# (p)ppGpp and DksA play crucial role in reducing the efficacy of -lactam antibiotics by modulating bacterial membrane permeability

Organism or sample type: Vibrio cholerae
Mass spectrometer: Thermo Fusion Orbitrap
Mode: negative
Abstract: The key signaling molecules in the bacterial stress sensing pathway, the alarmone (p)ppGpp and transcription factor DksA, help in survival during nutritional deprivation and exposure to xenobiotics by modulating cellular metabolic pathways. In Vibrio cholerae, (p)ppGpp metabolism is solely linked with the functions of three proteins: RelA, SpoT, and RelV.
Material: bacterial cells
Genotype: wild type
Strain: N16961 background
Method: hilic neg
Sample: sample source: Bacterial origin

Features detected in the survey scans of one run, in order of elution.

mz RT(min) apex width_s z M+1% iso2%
406.7446 21.20 6.0e3 76 - - -
572.5813 21.20 5.4e3 73 - - -
660.4628 21.23 9.9e3 82 - - -
478.6796 21.23 8.9e3 98 - - -
460.7139 21.23 7.1e3 83 - - -
340.7729 21.23 6.7e3 108 - - -
136.9414 21.23 5.0e3 14 - - -
396.6767 21.25 2.1e4 87 - - -
468.6120 21.25 9.5e3 87 - - -
378.7052 21.25 7.6e3 44 - - -
400.6715 21.25 5.4e3 69 - - -
592.5479 21.25 5.1e3 27 - - -
496.6512 21.28 9.6e3 85 - - -
154.0369 21.28 6.0e3 60 - - -
384.7265 21.28 5.9e3 113 - - -
240.7982 21.31 2.4e4 115 - - -
117.9547 21.31 8.1e3 119 - - -
452.6437 21.31 5.8e3 57 - - -
74.9617 21.31 5.3e3 112 - - -
556.6081 21.31 4.9e3 14 - - -
572.5639 21.31 4.9e3 28 - - -
394.6795 21.34 1.3e4 92 - - -
474.6041 21.34 9.1e3 99 - - -
108.0215 21.34 6.4e3 48 - - -
436.6694 21.34 5.7e3 71 - - -
532.5626 21.34 5.0e3 64 - - -
250.9817 21.37 1.2e4 98 - - -
470.6666 21.37 7.3e3 69 - - -
666.4808 21.37 6.7e3 46 - - -
194.9059 21.37 5.3e3 55 - - -
102.0640 21.37 5.0e3 12 - - -
338.7754 21.40 1.1e4 149 - - -
414.7054 21.40 8.3e3 96 - - -
402.7495 21.40 7.6e3 112 - - -
720.4905 21.40 5.6e3 30 - - -
682.4257 21.40 5.2e3 20 - - -
304.7729 21.43 1.2e4 108 - - -
668.4778 21.43 6.0e3 69 - - -
154.9472 21.43 5.7e3 78 - - -
542.5446 21.43 5.5e3 50 - - -
470.6093 21.46 1.7e4 90 - - -
472.6066 21.46 1.5e4 94 - - -
528.5682 21.46 1.1e4 58 - - -
380.7025 21.46 1.1e4 66 - - -
85.0293 21.46 5.6e3 110 - - -
570.5838 21.49 9.9e3 51 - - -
568.5863 21.49 9.0e3 94 - - -
232.9248 21.49 6.3e3 41 - - -
644.4994 21.52 7.4e3 23 - - -
466.5904 21.52 5.4e3 32 - - -
566.5892 21.52 5.2e3 35 - - -
530.5651 21.55 1.1e4 60 - - -
280.8876 21.55 9.4e3 69 - - -
540.5219 21.55 6.2e3 35 - - -
132.0566 21.55 5.2e3 39 - - -
546.5393 21.58 1.4e4 85 - - -
456.6324 21.58 8.8e3 87 - - -
157.9941 21.61 5.2e4 384 - - -
464.5942 21.61 1.2e4 85 - - -
548.5367 21.61 8.9e3 78 - - -
131.0712 21.61 5.3e3 71 - - -
392.6587 21.64 7.4e3 64 - - -
296.9188 21.64 5.9e3 90 - - -
151.0610 21.64 5.6e3 37 - - -
594.6284 21.64 4.9e3 23 - - -
208.9346 21.67 2.0e4 124 - - -
674.4395 21.67 5.8e3 94 - - -
193.8156 21.76 6.4e3 71 - - -
586.5287 21.76 5.5e3 27 - - -
284.8062 21.76 4.9e3 55 - - -
719.4874 21.79 1.2e4 32 - - -
394.7368 21.79 6.7e3 113 - - -
398.7314 21.79 5.8e3 39 - - -
480.6772 21.79 5.1e3 34 - - -
410.2218 21.82 6.1e3 7 - - -
199.8050 21.85 5.3e4 71 - - -
602.5015 21.85 9.3e3 98 - - -
354.8202 21.85 7.3e3 71 - - -
101.9807 21.85 5.6e3 64 - - -
538.5261 21.88 1.1e4 48 - - -
600.5046 21.91 6.2e3 11 - - -
444.6250 21.93 6.3e3 85 - - -
452.6374 21.93 5.1e3 48 - - -
143.9913 21.93 5.1e3 48 - - -
201.8020 21.96 1.4e4 59 - - -
256.8431 21.96 8.0e3 89 - - -
450.6170 21.96 6.1e3 101 - - -
99.0450 21.96 5.1e3 35 - - -
374.9855 21.96 5.0e3 12 - - -
658.4663 21.99 7.5e3 108 - - -
370.8515 22.08 5.2e3 80 - - -
594.4873 22.08 5.0e3 35 - - -
682.4254 22.14 6.2e3 43 - - -
202.9605 22.14 5.4e3 55 - - -
330.7757 22.14 5.4e3 51 - - -
524.5490 22.17 6.5e3 64 - - -
754.3609 22.17 5.8e3 94 - - -
560.6151 22.20 5.0e3 28 - - -
412.6217 22.20 5.0e3 32 - - -
768.3373 22.23 6.1e3 66 - - -
